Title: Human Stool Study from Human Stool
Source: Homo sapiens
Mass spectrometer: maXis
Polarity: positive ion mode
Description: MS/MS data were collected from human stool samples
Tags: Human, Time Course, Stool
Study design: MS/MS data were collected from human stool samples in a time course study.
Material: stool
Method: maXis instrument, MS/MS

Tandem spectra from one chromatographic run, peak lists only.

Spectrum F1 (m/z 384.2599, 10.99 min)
(135.047 1.00) | (131.052 0.19) | (384.257 0.12) | (136.047 0.11) | (149.063 0.09) | (173.062 0.08) | (163.076 0.08) | (175.083 0.08) | (103.059 0.07) | (187.076 0.07) | (145.070 0.07) | (183.083 0.07) | (368.269 0.07) | (119.093 0.06) | (104.062 0.06) | (189.126 0.06) | (159.085 0.05) | (161.063 0.05) | (133.069 0.05) | (107.055 0.05) | (157.066 0.05) | (166.124 0.04) | (125.089 0.04) | (283.176 0.04) | (202.103 0.04) | (240.153 0.04) | (151.149 0.03) | (128.108 0.03)

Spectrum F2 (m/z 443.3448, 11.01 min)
(443.342 1.00) | (165.094 0.50) | (147.120 0.15) | (163.150 0.15) | (135.120 0.14) | (337.212 0.13) | (164.088 0.13) | (177.006 0.12) | (241.040 0.12) | (191.146 0.12) | (441.287 0.11) | (165.053 0.10) | (147.079 0.10) | (230.267 0.10) | (149.137 0.10) | (212.159 0.09) | (130.975 0.09) | (211.147 0.09) | (298.089 0.09) | (387.322 0.09) | (131.007 0.09) | (173.137 0.09) | (146.097 0.08) | (130.091 0.08) | (161.029 0.08) | (154.995 0.08) | (159.113 0.08) | (162.068 0.08)

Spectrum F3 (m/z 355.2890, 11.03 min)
(147.119 1.00) | (263.240 0.88) | (163.151 0.68) | (245.231 0.60) | (135.120 0.59) | (109.104 0.58) | (175.153 0.51) | (119.088 0.49) | (123.120 0.48) | (355.288 0.47) | (149.135 0.41) | (203.181 0.40) | (161.135 0.37) | (133.102 0.35) | (95.088 0.34) | (137.135 0.33) | (93.073 0.31) | (91.058 0.30) | (264.242 0.29) | (239.069 0.28) | (246.234 0.28) | (121.106 0.28) | (107.089 0.26) | (338.279 0.26) | (151.113 0.25) | (189.163 0.25) | (111.116 0.22) | (143.004 0.22)

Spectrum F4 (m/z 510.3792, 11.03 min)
(142.030 1.00) | (147.119 0.51) | (369.357 0.44) | (135.120 0.33) | (161.136 0.26) | (370.363 0.22) | (109.105 0.22) | (175.151 0.21) | (149.136 0.18) | (341.313 0.17) | (105.076 0.16) | (219.211 0.16) | (133.102 0.15) | (339.304 0.14) | (189.168 0.14) | (259.252 0.13) | (123.120 0.13) | (131.084 0.13) | (217.197 0.12) | (215.182 0.11) | (142.057 0.11) | (337.213 0.10) | (162.136 0.10) | (163.151 0.10) | (358.771 0.10) | (134.126 0.10) | (205.196 0.10) | (159.118 0.09)

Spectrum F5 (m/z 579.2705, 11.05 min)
(535.280 1.00) | (536.282 0.57) | (537.292 0.24) | (538.296 0.06) | (535.351 0.05) | (489.279 0.05) | (507.287 0.05) | (517.270 0.04) | (506.240 0.04) | (520.260 0.03) | (447.231 0.03) | (579.264 0.03) | (461.232 0.03) | (432.254 0.02) | (434.212 0.02) | (462.254 0.02) | (448.235 0.02) | (433.209 0.02) | (509.295 0.02) | (577.434 0.02) | (508.273 0.02) | (577.330 0.02) | (507.241 0.02) | (518.271 0.02) | (576.424 0.02) | (339.284 0.02) | (164.152 0.02) | (491.277 0.02)

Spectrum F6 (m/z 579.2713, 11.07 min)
(535.280 1.00) | (536.283 0.40) | (537.294 0.39) | (538.297 0.10) | (517.271 0.06) | (506.245 0.04) | (489.274 0.04) | (507.268 0.03) | (576.424 0.03) | (447.225 0.03) | (508.257 0.03) | (490.281 0.03) | (518.273 0.03) | (577.420 0.02) | (535.415 0.02) | (539.311 0.02) | (449.250 0.02) | (327.237 0.02) | (463.258 0.02) | (538.361 0.02) | (509.294 0.02) | (435.250 0.02) | (448.225 0.02) | (419.199 0.02) | (491.294 0.02) | (473.238 0.02) | (301.153 0.02) | (520.261 0.02)

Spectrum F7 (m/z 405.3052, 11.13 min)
(151.079 1.00) | (152.081 0.15) | (191.111 0.13) | (205.126 0.07) | (387.298 0.05) | (123.084 0.04) | (177.096 0.04) | (163.080 0.03) | (189.125 0.03) | (108.053 0.03) | (169.030 0.03) | (403.286 0.03) | (386.288 0.03) | (189.088 0.02) | (188.108 0.02) | (176.085 0.02) | (335.175 0.02) | (150.070 0.02) | (111.081 0.02) | (159.121 0.02) | (211.017 0.02) | (194.854 0.02) | (323.286 0.02) | (192.117 0.02) | (220.910 0.02) | (231.234 0.02) | (310.177 0.02) | (123.118 0.02)

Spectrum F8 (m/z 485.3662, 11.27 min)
(485.367 1.00) | (123.047 0.08) | (321.288 0.07) | (415.315 0.06) | (466.786 0.06) | (151.088 0.06) | (134.103 0.05) | (173.100 0.05) | (150.095 0.05) | (153.096 0.05) | (159.080 0.05) | (207.036 0.05) | (220.183 0.05) | (233.195 0.05) | (136.080 0.05) | (223.030 0.05) | (338.343 0.05) | (127.084 0.05) | (147.124 0.05) | (149.143 0.05) | (173.027 0.05) | (369.214 0.05) | (210.091 0.05) | (373.397 0.05) | (159.105 0.05) | (179.096 0.05) | (338.175 0.05) | (464.316 0.05)

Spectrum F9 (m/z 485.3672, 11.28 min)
(485.366 1.00) | (483.346 0.14) | (135.120 0.10) | (317.184 0.09) | (235.218 0.08) | (159.030 0.07) | (482.397 0.07) | (301.165 0.07) | (335.228 0.07) | (367.311 0.07) | (181.155 0.07) | (188.849 0.07) | (313.216 0.07) | (406.224 0.07) | (102.056 0.07) | (155.006 0.07) | (300.910 0.07) | (329.239 0.07) | (381.818 0.06) | (229.194 0.06) | (123.122 0.06) | (199.195 0.06) | (210.111 0.06) | (285.171 0.06) | (353.182 0.06) | (113.002 0.06) | (147.079 0.06) | (147.120 0.06)

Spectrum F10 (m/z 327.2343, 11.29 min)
(327.232 1.00) | (267.168 0.17) | (325.213 0.15) | (186.221 0.13) | (184.988 0.13) | (109.104 0.12) | (242.183 0.12) | (194.100 0.12) | (131.091 0.12) | (135.120 0.12) | (145.017 0.12) | (191.151 0.12) | (275.186 0.12) | (123.006 0.11) | (142.999 0.11) | (283.225 0.11) | (210.976 0.11) | (159.123 0.11) | (166.155 0.11) | (324.117 0.11) | (62.988 0.11) | (287.107 0.11) | (324.997 0.11) | (187.894 0.10) | (213.095 0.10) | (264.273 0.10) | (114.973 0.10) | (122.972 0.10)

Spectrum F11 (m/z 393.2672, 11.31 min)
(393.265 1.00) | (285.176 0.33) | (303.186 0.32) | (95.086 0.29) | (169.030 0.23) | (132.103 0.23) | (333.232 0.21) | (346.327 0.18) | (200.075 0.15) | (349.349 0.15) | (165.023 0.15) | (377.329 0.15) | (109.124 0.15) | (147.115 0.15) | (233.247 0.14) | (295.213 0.14) | (183.038 0.14) | (135.118 0.14) | (144.009 0.14) | (279.057 0.14) | (352.163 0.14) | (157.102 0.13) | (258.894 0.13) | (303.948 0.13) | (108.049 0.13) | (173.133 0.13) | (350.245 0.13) | (168.977 0.13)

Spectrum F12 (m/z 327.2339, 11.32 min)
(327.234 1.00) | (135.116 0.20) | (93.077 0.14) | (285.188 0.13) | (219.889 0.12) | (153.099 0.11) | (165.129 0.11) | (161.097 0.10) | (317.182 0.10) | (161.135 0.10) | (303.188 0.10) | (149.137 0.10) | (325.133 0.10) | (123.122 0.10) | (121.106 0.09) | (142.012 0.09) | (153.997 0.09) | (231.084 0.09) | (130.055 0.09) | (147.112 0.09) | (157.991 0.09) | (111.119 0.08) | (216.890 0.08) | (283.220 0.08) | (154.093 0.08) | (173.168 0.08) | (241.129 0.08) | (184.056 0.08)

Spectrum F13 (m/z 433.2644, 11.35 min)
(433.265 1.00) | (373.241 0.45) | (151.080 0.30) | (152.082 0.26) | (145.067 0.23) | (123.120 0.22) | (135.083 0.21) | (257.199 0.18) | (396.352 0.18) | (374.246 0.17) | (191.121 0.17) | (278.087 0.16) | (329.152 0.16) | (230.076 0.16) | (245.090 0.16) | (169.030 0.15) | (226.036 0.15) | (263.183 0.15) | (265.117 0.15) | (205.131 0.15) | (201.074 0.14) | (335.191 0.14) | (297.122 0.14) | (95.089 0.14) | (126.033 0.14) | (249.944 0.14) | (271.793 0.14) | (286.183 0.14)

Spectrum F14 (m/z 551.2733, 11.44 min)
(551.274 1.00) | (523.282 0.23) | (509.269 0.10) | (142.026 0.08) | (323.205 0.06) | (303.200 0.06) | (435.216 0.06) | (421.210 0.06) | (409.236 0.05) | (463.218 0.05) | (549.256 0.05) | (437.275 0.05) | (184.083 0.05) | (341.176 0.05) | (205.159 0.05) | (172.032 0.05) | (172.100 0.04) | (524.272 0.04) | (198.114 0.04) | (173.131 0.04) | (89.066 0.04) | (321.277 0.04) | (152.094 0.04) | (236.082 0.04) | (537.344 0.04) | (129.980 0.04) | (175.165 0.04) | (533.258 0.04)

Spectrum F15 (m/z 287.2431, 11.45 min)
(287.244 1.00) | (285.227 0.41) | (269.231 0.34) | (161.096 0.33) | (199.153 0.27) | (189.133 0.26) | (213.165 0.25) | (231.183 0.20) | (229.194 0.18) | (145.106 0.18) | (217.162 0.18) | (95.087 0.18) | (135.117 0.17) | (135.046 0.17) | (147.120 0.17) | (201.051 0.17) | (137.095 0.15) | (133.104 0.14) | (158.110 0.14) | (135.085 0.14) | (157.108 0.14) | (173.138 0.14) | (146.087 0.13) | (148.127 0.13) | (255.143 0.13) | (160.092 0.13) | (185.020 0.13) | (45.931 0.13)

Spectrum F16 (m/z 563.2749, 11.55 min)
(563.276 1.00) | (504.257 0.07) | (561.415 0.04) | (503.259 0.03) | (490.251 0.03) | (311.196 0.02) | (277.210 0.02) | (327.230 0.02) | (505.269 0.02) | (308.148 0.02) | (445.244 0.02) | (227.083 0.02) | (229.212 0.02) | (304.111 0.02) | (545.241 0.02) | (166.994 0.02) | (167.999 0.02) | (250.073 0.02) | (215.954 0.02) | (299.202 0.02) | (144.093 0.02) | (329.250 0.02) | (107.126 0.02) | (324.370 0.02) | (329.160 0.02) | (263.240 0.02) | (275.143 0.02) | (478.241 0.02)

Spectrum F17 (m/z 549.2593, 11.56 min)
(549.257 1.00) | (521.263 0.34) | (493.268 0.20) | (522.264 0.14) | (293.186 0.10) | (421.251 0.09) | (463.216 0.07) | (165.097 0.07) | (547.495 0.06) | (478.230 0.06) | (509.257 0.06) | (531.243 0.06) | (492.248 0.06) | (246.078 0.05) | (536.247 0.05) | (311.197 0.05) | (477.230 0.05) | (475.211 0.05) | (490.233 0.05) | (451.259 0.05) | (420.240 0.05) | (222.011 0.05) | (461.206 0.05) | (449.241 0.05) | (147.122 0.05) | (299.201 0.05) | (97.070 0.05) | (462.306 0.04)

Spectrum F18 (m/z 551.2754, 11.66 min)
(551.275 1.00) | (523.279 0.40) | (524.281 0.15) | (495.283 0.09) | (549.258 0.09) | (463.221 0.04) | (423.259 0.04) | (451.257 0.03) | (435.226 0.03) | (478.238 0.03) | (450.245 0.03) | (464.220 0.03) | (525.286 0.03) | (522.270 0.03) | (521.266 0.03) | (449.248 0.02) | (424.261 0.02) | (422.257 0.02) | (496.286 0.02) | (463.285 0.02) | (494.244 0.02) | (497.291 0.02) | (421.238 0.02) | (505.275 0.02) | (449.222 0.01) | (436.225 0.01) | (393.217 0.01) | (493.266 0.01)

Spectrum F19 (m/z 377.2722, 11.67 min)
(113.062 1.00) | (95.053 0.49) | (377.268 0.40) | (205.159 0.30) | (129.074 0.28) | (145.103 0.27) | (135.121 0.25) | (163.153 0.24) | (171.119 0.22) | (148.127 0.22) | (105.071 0.22) | (311.204 0.21) | (128.063 0.20) | (157.106 0.20) | (130.079 0.20) | (375.378 0.19) | (135.088 0.19) | (319.266 0.19) | (119.090 0.18) | (107.088 0.18) | (149.095 0.18) | (245.243 0.17) | (329.211 0.17) | (121.103 0.15) | (153.093 0.15) | (201.162 0.15) | (123.092 0.14) | (184.188 0.14)

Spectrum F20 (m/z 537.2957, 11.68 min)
(537.294 1.00) | (509.300 0.50) | (510.306 0.18) | (522.271 0.09) | (437.275 0.09) | (165.092 0.05) | (438.279 0.04) | (422.253 0.04) | (436.268 0.04) | (508.252 0.04) | (511.309 0.04) | (449.241 0.03) | (494.274 0.03) | (521.263 0.03) | (523.270 0.03) | (463.256 0.03) | (493.224 0.03) | (104.110 0.03) | (421.248 0.03) | (401.275 0.03) | (435.228 0.02) | (450.246 0.02) | (448.233 0.02) | (435.259 0.02) | (121.099 0.02) | (407.227 0.02) | (166.097 0.02) | (225.151 0.02)

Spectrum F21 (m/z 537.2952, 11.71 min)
(537.295 1.00) | (509.300 0.41) | (510.303 0.14) | (437.276 0.11) | (522.269 0.06) | (438.277 0.05) | (508.255 0.05) | (422.255 0.04) | (523.275 0.03) | (464.262 0.03) | (436.268 0.02) | (521.261 0.02) | (449.243 0.02) | (494.277 0.02) | (435.259 0.02) | (511.306 0.02) | (463.254 0.02) | (421.249 0.02) | (423.255 0.02) | (435.221 0.02) | (407.230 0.02) | (450.238 0.01) | (465.310 0.01) | (165.094 0.01) | (493.238 0.01) | (524.270 0.01) | (450.275 0.01) | (464.297 0.01)

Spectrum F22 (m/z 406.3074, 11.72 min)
(406.307 1.00) | (147.122 0.41) | (252.152 0.33) | (264.127 0.30) | (248.134 0.30) | (188.991 0.29) | (303.713 0.29) | (167.051 0.28) | (109.108 0.28) | (321.217 0.28) | (149.026 0.27) | (241.954 0.27) | (116.977 0.27) | (172.011 0.27) | (229.127 0.27) | (185.011 0.26) | (147.054 0.25) | (165.095 0.25) | (179.037 0.25) | (181.051 0.25) | (171.017 0.24) | (246.122 0.24) | (269.087 0.24) | (386.329 0.24) | (144.076 0.24) | (191.115 0.24) | (282.147 0.24) | (196.021 0.23)

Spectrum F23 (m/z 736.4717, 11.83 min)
(379.287 1.00) | (308.096 0.86) | (179.051 0.45) | (165.094 0.36) | (405.302 0.35) | (380.291 0.33) | (377.274 0.25) | (406.309 0.20) | (162.024 0.19) | (351.254 0.14) | (233.062 0.12) | (736.472 0.09) | (184.076 0.08) | (378.340 0.07) | (612.410 0.07) | (166.096 0.06) | (109.106 0.06) | (245.063 0.06) | (309.103 0.06) | (181.045 0.06) | (310.086 0.06) | (309.158 0.05) | (292.079 0.05) | (564.192 0.05) | (330.033 0.05) | (158.094 0.05) | (319.270 0.05) | (720.302 0.05)

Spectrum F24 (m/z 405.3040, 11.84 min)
(405.304 1.00) | (319.201 0.15) | (337.205 0.13) | (113.000 0.10) | (355.222 0.09) | (177.169 0.07) | (169.025 0.06) | (210.105 0.06) | (338.204 0.06) | (183.980 0.06) | (312.772 0.06) | (135.085 0.06) | (389.189 0.06) | (135.117 0.06) | (253.134 0.06) | (105.074 0.06) | (121.106 0.06) | (138.093 0.06) | (190.004 0.06) | (273.161 0.06) | (179.002 0.06) | (105.035 0.05) | (274.161 0.05) | (295.093 0.05) | (191.082 0.05) | (263.226 0.05) | (293.961 0.05) | (135.048 0.05)

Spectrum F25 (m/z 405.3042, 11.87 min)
(405.303 1.00) | (403.291 0.29) | (337.211 0.08) | (326.823 0.05) | (296.772 0.05) | (239.118 0.05) | (169.127 0.05) | (217.039 0.05) | (301.133 0.05) | (150.105 0.05) | (111.083 0.05) | (235.108 0.05) | (169.023 0.04) | (189.014 0.04) | (345.192 0.04) | (348.209 0.04) | (147.123 0.04) | (367.680 0.04) | (198.114 0.04) | (232.091 0.04) | (318.287 0.04) | (321.105 0.04) | (345.240 0.04) | (394.872 0.04) | (403.347 0.04) | (105.048 0.04) | (282.141 0.04) | (113.002 0.04)

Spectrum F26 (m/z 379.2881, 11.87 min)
(379.285 1.00) | (136.044 0.43) | (377.271 0.26) | (185.010 0.17) | (191.007 0.17) | (202.050 0.17) | (201.028 0.16) | (189.006 0.16) | (299.160 0.15) | (154.995 0.15) | (275.076 0.14) | (337.175 0.14) | (334.271 0.13) | (227.055 0.12) | (225.048 0.12) | (174.992 0.12) | (169.032 0.11) | (199.005 0.11) | (155.026 0.10) | (337.220 0.10) | (147.112 0.10) | (170.999 0.10) | (169.018 0.10) | (169.050 0.09) | (224.133 0.09) | (238.036 0.09) | (267.086 0.09) | (109.054 0.09)

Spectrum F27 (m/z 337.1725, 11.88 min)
(170.998 1.00) | (185.012 0.90) | (189.009 0.90) | (174.992 0.68) | (169.019 0.64) | (131.004 0.62) | (167.015 0.61) | (153.021 0.59) | (165.024 0.58) | (184.993 0.57) | (155.003 0.57) | (187.005 0.56) | (156.984 0.53) | (199.008 0.50) | (203.022 0.47) | (157.018 0.46) | (142.983 0.43) | (172.992 0.43) | (143.003 0.42) | (140.990 0.40) | (146.997 0.39) | (199.025 0.36) | (167.040 0.36) | (179.041 0.35) | (225.047 0.34) | (151.005 0.32) | (182.998 0.32) | (145.015 0.29)

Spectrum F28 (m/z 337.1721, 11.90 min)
(171.000 1.00) | (189.008 0.88) | (174.993 0.86) | (185.012 0.81) | (184.987 0.73) | (143.001 0.69) | (164.997 0.61) | (199.005 0.60) | (131.002 0.58) | (199.030 0.53) | (157.019 0.50) | (226.052 0.50) | (177.023 0.46) | (156.983 0.44) | (153.994 0.44) | (176.990 0.42) | (203.021 0.41) | (187.010 0.39) | (191.009 0.39) | (152.997 0.39) | (172.991 0.37) | (191.037 0.37) | (169.018 0.36) | (151.008 0.35) | (182.997 0.34) | (155.005 0.33) | (153.025 0.33) | (132.999 0.32)

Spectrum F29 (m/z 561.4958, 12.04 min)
(561.497 1.00) | (279.239 0.50) | (543.487 0.37) | (109.104 0.34) | (391.360 0.32) | (151.151 0.30) | (95.089 0.29) | (107.090 0.29) | (161.135 0.28) | (321.282 0.28) | (179.145 0.28) | (149.137 0.25) | (245.234 0.25) | (525.480 0.23) | (559.416 0.23) | (307.271 0.22) | (135.120 0.22) | (147.120 0.22) | (123.119 0.20) | (406.391 0.19) | (237.201 0.19) | (121.107 0.18) | (544.491 0.18) | (119.088 0.18) | (151.115 0.17) | (221.229 0.17) | (308.270 0.17) | (191.146 0.17)

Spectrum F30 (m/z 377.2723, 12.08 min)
(377.271 1.00) | (113.064 0.30) | (334.174 0.24) | (185.013 0.19) | (155.004 0.17) | (352.191 0.16) | (153.029 0.16) | (183.000 0.15) | (184.986 0.12) | (181.054 0.12) | (170.999 0.12) | (199.030 0.12) | (225.046 0.12) | (150.989 0.12) | (181.024 0.11) | (189.010 0.11) | (339.168 0.11) | (131.001 0.11) | (239.060 0.11) | (153.003 0.11) | (174.992 0.10) | (179.012 0.10) | (194.114 0.10) | (255.075 0.10) | (168.981 0.10) | (200.995 0.10) | (186.171 0.10) | (338.160 0.10)
